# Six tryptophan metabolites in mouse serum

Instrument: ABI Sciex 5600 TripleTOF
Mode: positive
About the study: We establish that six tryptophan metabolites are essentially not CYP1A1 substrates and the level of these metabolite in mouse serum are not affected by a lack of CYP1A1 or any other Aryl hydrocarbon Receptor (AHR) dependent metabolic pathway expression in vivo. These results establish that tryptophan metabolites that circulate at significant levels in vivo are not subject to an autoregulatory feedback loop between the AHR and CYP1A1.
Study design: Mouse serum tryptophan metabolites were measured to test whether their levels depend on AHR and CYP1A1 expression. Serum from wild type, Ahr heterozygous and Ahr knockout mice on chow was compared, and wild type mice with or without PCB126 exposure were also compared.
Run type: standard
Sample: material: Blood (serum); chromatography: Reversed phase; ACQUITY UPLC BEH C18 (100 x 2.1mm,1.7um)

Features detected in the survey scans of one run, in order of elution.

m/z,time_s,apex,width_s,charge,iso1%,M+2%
783.6275,1070,2.1e3,28,-,-,-
813.6786,1070,2.0e3,23,-,-,-
339.1641,1070,2.0e3,26,-,-,-
813.6097,1072,2.0e4,256,-,-,-
811.6596,1072,1.5e4,16,-,-,-
736.5733,1072,6.3e3,153,-,-,-
819.5964,1072,5.4e3,132,-,-,-
746.5626,1072,2.6e3,23,-,-,-
767.5397,1072,2.6e3,16,-,-,-
422.2615,1072,2.3e3,62,-,-,-
790.5663,1072,1.9e3,13,-,-,-
787.6737,1072,1.6e3,28,-,-,-
397.8332,1072,1.4e3,31,-,-,-
827.0587,1075,3.4e3,41,-,-,-
434.2643,1075,2.6e3,41,-,-,-
809.0797,1075,2.6e3,21,-,-,-
828.0455,1075,2.0e3,10,-,-,-
801.0439,1075,1.5e3,13,-,-,-
846.5997,1075,1.5e3,13,-,-,-
888.5217,1075,1.3e3,34,-,-,-
793.5898,1077,6.1e3,148,1,60,-
761.6493,1077,1.7e3,23,-,-,-
821.6344,1077,1.5e3,10,-,-,-
797.6206,1077,1.4e3,57,-,-,-
810.0849,1080,3.3e3,49,-,-,-
814.5628,1080,3.0e3,70,-,-,-
637.3026,1080,2.3e3,10,-,-,-
747.6096,1080,2.0e3,8,-,-,-
797.0783,1080,1.9e3,41,-,-,-
785.0709,1080,1.5e3,36,-,-,-
802.0503,1080,1.5e3,44,-,-,-
833.0865,1080,1.5e3,34,-,-,-
784.0955,1083,4.4e3,34,-,-,-
826.5538,1083,4.0e3,10,-,-,-
744.5617,1083,3.1e3,36,-,-,-
808.0220,1083,2.7e3,16,1,42,-
787.6909,1083,2.5e3,16,-,-,-
800.5980,1083,1.9e3,16,-,-,-
827.5846,1083,1.7e3,23,-,-,-
319.1592,1083,1.6e3,78,-,-,-
792.5865,1085,1.0e4,140,-,-,-
838.6193,1085,3.1e3,88,-,-,-
775.5922,1085,2.6e3,28,-,-,-
828.0599,1085,2.4e3,34,-,-,-
874.5625,1085,1.7e3,18,-,-,-
808.0564,1085,1.7e3,26,-,-,-
842.3922,1085,1.6e3,26,-,-,-
877.5864,1085,1.4e3,23,-,-,-
820.5855,1088,1.3e4,148,1,52,-
744.5522,1088,4.3e3,181,-,-,-
771.6039,1088,3.8e3,21,-,-,-
361.1674,1088,1.9e3,57,-,-,-
742.5338,1090,2.6e3,67,-,-,-
840.5708,1090,2.4e3,80,1,73,52
874.5782,1090,2.3e3,34,-,-,-
813.6672,1090,2.2e3,16,-,-,-
796.0630,1090,1.4e3,47,-,-,-
759.6187,1090,1.4e3,13,-,-,-
767.5456,1093,2.5e3,47,-,-,-
839.0599,1093,2.2e3,47,-,-,-
785.1071,1093,2.2e3,18,-,-,-
757.5683,1093,1.8e3,26,-,-,-
816.0557,1093,1.5e3,21,2,54,-
777.5661,1093,1.4e3,18,-,-,-
445.7595,1093,1.3e3,10,-,-,-
815.6173,1096,2.8e3,13,-,-,-
797.5842,1096,2.4e3,21,2,74,-
830.5680,1096,2.2e3,23,-,-,-
851.5654,1096,1.5e3,47,-,-,-
501.3733,1096,1.4e3,16,-,-,-
796.7527,1096,1.4e3,31,-,-,-
808.0385,1098,2.5e3,13,-,-,-
457.3476,1098,2.4e3,26,-,-,-
826.5904,1098,1.8e3,18,-,-,-
828.5587,1098,1.4e3,21,-,-,-
768.5521,1101,4.8e3,39,-,-,-
794.5868,1101,3.2e3,26,-,-,-
801.0447,1101,2.6e3,26,-,-,-
822.0860,1101,1.9e3,36,-,-,-
843.5786,1101,1.5e3,18,1,57,-
824.5435,1101,1.4e3,10,-,-,-
745.5534,1103,2.3e3,47,-,-,-
858.5966,1103,1.9e3,18,-,-,-
817.0623,1103,1.8e3,18,1,76,-
805.5737,1103,1.7e3,13,-,-,-
912.5136,1103,1.5e3,13,-,-,-
788.6047,1106,2.0e5,10,-,-,-
812.6055,1106,1.2e5,153,-,-,-
506.3589,1106,6.5e3,275,-,-,-
747.6043,1106,3.1e3,34,-,-,-
850.5585,1106,2.2e3,18,-,-,-
603.5308,1106,2.0e3,8,-,-,-
795.5639,1106,1.6e3,18,2,53,-
802.0579,1106,1.6e3,23,2,87,-
778.5697,1106,1.4e3,10,-,-,-
932.5019,1106,1.4e3,18,-,-,-
720.5865,1109,3.0e3,49,-,-,-
784.1258,1109,2.1e3,21,-,-,-
748.5779,1109,1.9e3,34,-,-,-
825.5490,1109,1.8e3,10,-,-,-
